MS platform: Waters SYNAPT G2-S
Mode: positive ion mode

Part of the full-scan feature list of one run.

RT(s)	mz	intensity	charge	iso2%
806	328.154	2.5e2	-	-
806	1045.550	2.2e2	-	-
806	126.971	2.1e2	-	-
806	126.021	4.6e2	-	-
806	1026.549	3.4e2	1	-
806	1038.039	3.0e2	-	-
806	519.200	2.6e2	-	-
806	540.268	2.6e2	-	-
806	1060.511	2.5e2	-	-
806	1017.622	2.4e2	-	-
806	316.154	2.4e2	-	-
806	1000.093	4.1e2	-	-
806	606.233	3.0e2	-	-
806	485.202	2.9e2	-	-
806	1060.532	2.6e2	-	-
806	311.602	2.5e2	-	-
807	468.280	3.3e2	-	-
807	541.250	2.9e2	-	-
807	787.885	2.6e2	-	-
807	776.394	2.5e2	-	-
807	149.132	2.5e2	-	-
807	784.914	2.4e2	-	-
807	1059.508	2.2e2	-	-
807	1023.572	5.1e2	-	-
807	1038.543	4.1e2	1	-
807	557.222	4.1e2	-	-
807	159.114	3.1e2	-	-
807	1011.077	3.0e2	-	-
807	1030.055	2.9e2	-	-
807	1002.613	2.6e2	-	-
807	189.161	2.4e2	-	-
807	1016.615	3.9e2	-	-
807	268.606	2.8e2	-	-
807	115.053	2.6e2	-	-
807	412.017	2.4e2	-	-
807	1048.529	2.3e2	1	-
807	1055.580	2.2e2	-	-
807	165.068	2.1e2	-	-
807	589.179	3.2e2	-	-
807	553.164	3.2e2	-	-
807	1050.668	3.1e2	-	-
807	502.307	3.1e2	-	-
807	1043.550	3.0e2	-	-
807	965.495	2.6e2	-	-
807	464.249	2.8e2	-	-
807	316.152	2.4e2	-	-
808	215.178	3.8e2	-	-
808	211.146	3.0e2	-	-
808	302.139	2.9e2	-	-
808	488.262	2.4e2	-	-
808	225.162	2.3e2	-	-
808	769.916	2.2e2	-	-
808	561.239	2.1e2	-	-
808	546.230	2.1e2	-	-
808	1011.582	2.7e2	-	-
808	1044.548	2.7e2	-	-
808	1040.545	2.6e2	-	-
808	322.258	3.4e2	-	-
808	1053.500	3.4e2	-	-
808	780.413	2.9e2	2	-
808	1055.531	2.1e2	-	-
808	201.161	5.1e2	-	-
808	538.207	2.8e2	-	-
808	519.328	2.4e2	-	-
808	558.216	3.4e2	1	-
808	591.248	3.1e2	-	-
808	537.205	2.9e2	-	-
808	431.294	2.7e2	-	-
808	104.008	2.6e2	-	-
809	483.250	3.7e2	-	-
809	771.921	2.2e2	-	-
809	524.275	4.0e2	-	-
809	545.265	2.8e2	-	-
809	790.906	2.6e2	-	-
809	128.061	2.9e2	-	-
809	1059.513	2.5e2	-	-
809	161.131	2.4e2	-	-
810	1037.528	3.6e2	-	-
810	1052.491	2.8e2	-	-
810	1003.584	2.5e2	-	-
810	239.176	2.1e2	-	-
810	589.186	2.8e2	-	-
810	487.265	5.0e2	-	-
810	596.203	2.4e2	-	-
810	356.184	2.4e2	-	-
810	465.207	2.3e2	-	-
810	520.240	4.8e2	1	-
810	411.519	3.2e2	-	-
810	1055.554	3.0e2	-	-
810	526.254	2.5e2	-	-
811	520.232	3.1e2	1	-
811	126.971	2.2e2	-	-
811	558.211	3.1e2	-	-
811	98.961	2.9e2	-	-
811	147.115	2.9e2	-	-
811	555.219	2.4e2	-	-
811	519.196	2.1e2	-	-
811	341.090	3.5e2	-	-
811	412.010	2.2e2	-	-
811	502.220	4.0e2	-	-
811	448.307	3.0e2	-	-
811	428.034	2.2e2	-	-
811	487.251	2.2e2	-	-
811	556.226	2.6e2	-	-
813	396.536	3.5e2	-	-
813	131.929	2.3e2	-	-
813	792.071	2.1e2	-	-
813	104.008	3.0e2	-	-
814	437.472	4.0e2	-	-
814	268.103	2.5e2	-	-
814	288.124	2.4e2	-	-
816	128.061	2.2e2	-	-
816	115.956	2.3e2	-	-
817	279.091	4.4e2	-	-
817	540.243	3.1e2	-	-
817	999.607	2.2e2	-	-
817	97.968	3.4e2	-	-
817	411.520	2.4e2	-	-
817	1000.582	2.2e2	-	-
817	501.303	3.4e2	-	-
818	445.577	2.2e2	-	-
818	467.193	3.1e2	-	-
818	251.618	2.8e2	-	-
819	517.327	3.5e2	-	-
820	517.185	2.9e2	-	-
820	201.160	2.6e2	-	-
820	523.286	4.1e2	-	-
820	115.956	2.5e2	-	-
820	554.220	3.8e2	-	-
820	113.963	4.1e2	-	-
821	467.199	2.1e2	-	-
821	544.261	4.6e2	-	-
821	517.191	2.5e2	-	-
821	131.929	3.2e2	-	-
821	411.517	3.0e2	-	-
821	412.012	2.8e2	-	-
821	535.198	2.5e2	-	-
821	396.538	4.2e2	-	-
821	554.219	2.6e2	-	-
821	445.573	2.4e2	-	-
821	339.263	2.7e2	-	-
822	483.294	3.9e2	-	-
822	98.960	3.5e2	-	-
822	463.027	2.5e2	-	-
822	821.027	2.4e2	-	-
822	410.021	2.5e2	-	-
822	125.985	2.8e2	-	-
823	523.282	2.4e2	-	-
823	467.192	2.4e2	-	-
824	437.472	4.2e2	-	-
824	466.276	4.7e2	-	-
825	113.962	4.2e2	-	-
826	113.964	4.9e2	-	-
826	535.196	2.4e2	-	-
826	279.090	4.4e2	-	-
826	411.521	2.6e2	-	-
827	482.290	3.1e2	-	-
829	136.061	2.6e2	-	-
829	171.147	2.2e2	-	-
829	500.299	2.6e2	-	-
829	410.016	2.1e2	-	-
829	97.967	3.4e2	-	-
829	437.971	2.9e2	-	-
829	459.589	2.7e2	-	-
830	341.089	2.1e2	-	-
830	136.063	2.2e2	-	-
831	115.956	2.9e2	-	-
831	126.970	2.8e2	-	-
831	422.997	2.2e2	-	-
832	125.985	2.6e2	-	-
832	410.021	3.4e2	-	-
832	98.961	2.4e2	-	-
832	136.060	2.9e2	-	-
833	437.472	3.4e2	2	-
833	142.965	2.2e2	-	-
833	437.468	3.3e2	-	-
834	411.514	2.4e2	-	-
834	394.000	3.2e2	-	-
835	279.089	4.7e2	-	-
835	428.031	2.6e2	-	-
835	113.963	4.3e2	-	-
835	137.986	4.6e2	-	-
835	131.929	3.3e2	-	-
835	126.972	2.5e2	-	-
836	428.032	2.2e2	-	-
836	97.968	3.3e2	-	-
837	136.061	2.2e2	-	-
838	125.985	2.9e2	-	-
838	410.023	3.3e2	-	-
838	437.473	2.9e2	-	-
838	139.986	2.7e2	-	-
838	459.592	2.6e2	-	-
839	821.025	2.2e2	-	-
839	115.956	2.5e2	-	-
845	211.148	5.2e2	-	-
845	396.537	3.6e2	-	-
845	571.172	3.5e2	-	-
845	97.968	3.3e2	-	-
845	492.182	2.3e2	-	-
845	175.147	2.2e2	-	-
846	612.177	2.8e2	-	-
846	1030.057	2.4e2	1	-
846	595.222	2.4e2	-	-
847	225.162	3.0e2	-	-
847	1024.558	5.0e2	-	-
847	526.252	4.2e2	-	-
847	558.214	3.4e2	-	-
847	1056.510	3.4e2	-	-
847	487.257	3.2e2	-	-
847	1070.527	2.7e2	1	-
847	1043.544	4.2e2	1	39
847	128.061	4.1e2	-	-
847	1075.490	3.5e2	1	-
847	169.099	3.4e2	-	-
847	145.098	3.0e2	-	-
847	119.085	2.9e2	-	-
847	467.192	2.9e2	-	-
847	370.202	2.6e2	-	-
847	215.175	2.3e2	-	-
847	1027.549	2.2e2	-	-
847	519.200	4.2e2	-	-
847	1016.630	2.4e2	-	-
847	966.498	2.3e2	-	-
847	528.183	2.3e2	-	-
847	201.162	2.3e2	-	-
848	520.236	4.7e2	1	-
848	1088.481	4.1e2	-	-
848	115.053	3.9e2	-	-
848	485.285	3.4e2	-	-
848	165.069	3.0e2	-	-
848	1041.545	2.6e2	-	-
848	589.188	2.6e2	-	-
848	538.751	2.3e2	-	-
848	257.187	2.2e2	-	-
848	368.184	4.2e2	-	-
848	560.232	3.8e2	-	-
848	611.163	3.7e2	-	-
848	1043.550	3.6e2	-	-
848	1072.541	3.6e2	-	-
848	126.021	3.3e2	-	-
848	157.100	3.1e2	-	-
848	1074.481	2.9e2	-	-
848	1057.516	2.7e2	-	-
848	795.874	2.6e2	-	-
848	534.240	2.3e2	-	-
848	231.174	2.1e2	-	-
848	1091.461	2.1e2	-	-
848	187.146	2.7e2	-	-
848	1019.069	2.4e2	-	-
848	1011.078	2.2e2	-	-
849	239.177	3.9e2	-	-
849	464.304	3.9e2	1	-
849	545.262	3.5e2	-	-
849	152.061	2.7e2	-	-
849	596.205	2.1e2	-	-
849	141.068	3.3e2	-	-
849	503.304	4.1e2	-	-
849	145.100	3.8e2	-	-
849	131.084	2.6e2	-	-
849	595.217	2.3e2	-	-
849	599.241	2.3e2	-	-
849	487.263	4.4e2	-	-
849	328.154	4.2e2	-	-
849	1027.041	3.8e2	-	-
849	483.252	3.3e2	-	-
849	787.892	2.8e2	-	-
849	1057.503	2.6e2	-	-
849	171.116	2.5e2	-	-
849	243.171	2.2e2	-	-
849	161.131	2.1e2	-	-
850	1023.548	5.1e2	-	-
850	485.291	4.3e2	-	-
850	1090.471	4.0e2	-	-
850	1026.041	3.7e2	-	-
850	508.239	3.3e2	-	-
850	1024.576	3.0e2	-	-
850	1059.532	2.6e2	-	-
850	1039.559	2.2e2	-	-
850	1060.523	3.6e2	-	-
850	503.296	3.2e2	-	-
850	593.246	2.7e2	-	-
850	302.139	2.6e2	-	-
850	173.131	2.2e2	-	-
850	159.115	3.7e2	-	-
850	520.196	3.7e2	-	-
850	597.243	3.4e2	-	-
850	1017.631	3.2e2	-	-
850	1023.590	2.9e2	-	-
850	1089.476	2.8e2	-	-
850	570.235	2.7e2	-	-
850	965.495	2.5e2	-	-
850	142.076	2.3e2	-	-
850	1017.616	5.0e2	-	-
850	199.147	3.8e2	-	-
850	208.061	3.1e2	-	-
850	1008.600	2.4e2	2	-
851	519.193	4.0e2	-	-
851	199.146	3.3e2	-	-
851	1030.549	2.1e2	-	-
851	526.254	4.2e2	-	-
851	118.064	3.4e2	-	-
851	1044.560	3.2e2	-	-
851	177.125	2.4e2	-	-
851	518.328	2.4e2	-	-
851	606.204	2.4e2	-	-
851	279.090	4.4e2	-	-
851	227.177	2.6e2	-	-
851	147.115	2.5e2	-	-
851	608.214	2.5e2	-	-
851	1056.526	2.3e2	-	-
851	215.177	4.1e2	-	-
851	183.115	3.5e2	-	-
851	201.163	2.2e2	-	-
852	502.230	4.5e2	-	-
852	1026.547	4.2e2	-	-
852	1003.592	4.0e2	-	-
852	213.162	3.3e2	-	-
852	524.271	3.0e2	-	-
852	251.616	2.9e2	2	-
852	155.084	2.5e2	-	-
852	1059.525	3.5e2	-	-
852	356.185	3.4e2	-	-
852	129.068	2.8e2	-	-
852	251.613	2.5e2	-	-
852	1023.539	2.4e2	-	-
852	1076.483	2.1e2	-	-
852	1017.116	3.7e2	-	-
852	153.068	2.9e2	-	-
852	555.216	2.8e2	-	-
852	133.100	2.8e2	-	-
852	1011.083	2.6e2	-	-
852	1056.570	2.4e2	1	-
852	592.248	2.2e2	-	-
852	571.174	4.6e2	-	-
852	225.161	4.4e2	-	-
852	398.270	2.8e2	-	-
852	526.244	2.7e2	-	-
853	1039.554	2.9e2	-	-
853	1016.628	2.2e2	-	-
853	143.084	2.9e2	-	-
854	464.251	2.6e2	-	-
857	485.290	3.5e2	-	-
857	534.242	2.2e2	-	-
857	606.228	4.9e2	-	-
857	591.249	4.5e2	-	-
857	545.265	4.3e2	-	-
857	611.166	3.9e2	-	-
857	396.538	3.5e2	-	-
857	1023.581	4.6e2	-	-
857	1055.572	3.1e2	1	-
857	467.197	2.4e2	-	-
857	422.997	2.2e2	-	-
857	505.273	4.8e2	-	-
857	1054.546	4.2e2	-	-
857	524.287	3.3e2	-	-
857	1053.493	3.3e2	-	-
857	557.219	2.3e2	-	-
857	595.226	2.2e2	-	-
858	520.230	2.8e2	-	-
858	527.254	2.5e2	-	-
858	445.030	2.3e2	-	-
858	1091.458	2.2e2	-	-
858	599.238	2.1e2	-	-
858	368.185	2.9e2	-	-
858	208.063	2.7e2	-	-
858	370.201	2.5e2	-	-
858	201.161	2.4e2	-	-
858	788.891	2.4e2	-	-
858	412.012	3.1e2	-	-
858	555.223	2.9e2	-	-
858	410.024	2.5e2	-	-
858	1077.493	2.5e2	-	-
858	279.093	3.8e2	1	-
858	322.260	3.2e2	-	-
858	171.148	2.9e2	-	-
858	541.242	2.4e2	-	-
858	589.186	2.1e2	-	-
859	1043.560	2.8e2	-	-
859	382.196	2.3e2	-	-
859	521.238	2.2e2	-	-
859	570.234	2.3e2	-	-
859	411.518	3.6e2	-	-
859	592.250	2.6e2	-	-
859	613.168	2.5e2	-	-
859	187.124	2.5e2	-	-
859	157.099	2.4e2	-	-
859	113.963	5.0e2	-	-
859	560.237	3.9e2	-	-
859	97.968	3.0e2	-	-
859	537.200	2.6e2	-	-
859	596.203	2.4e2	-	-
859	467.288	4.5e2	-	-
859	322.256	3.4e2	-	-
859	612.177	2.6e2	-	-
859	1044.549	2.3e2	-	-
859	538.208	2.3e2	-	-
860	437.469	4.2e2	-	-
860	139.987	2.5e2	-	-
860	1001.578	4.3e2	-	-
860	1088.462	2.5e2	-	-
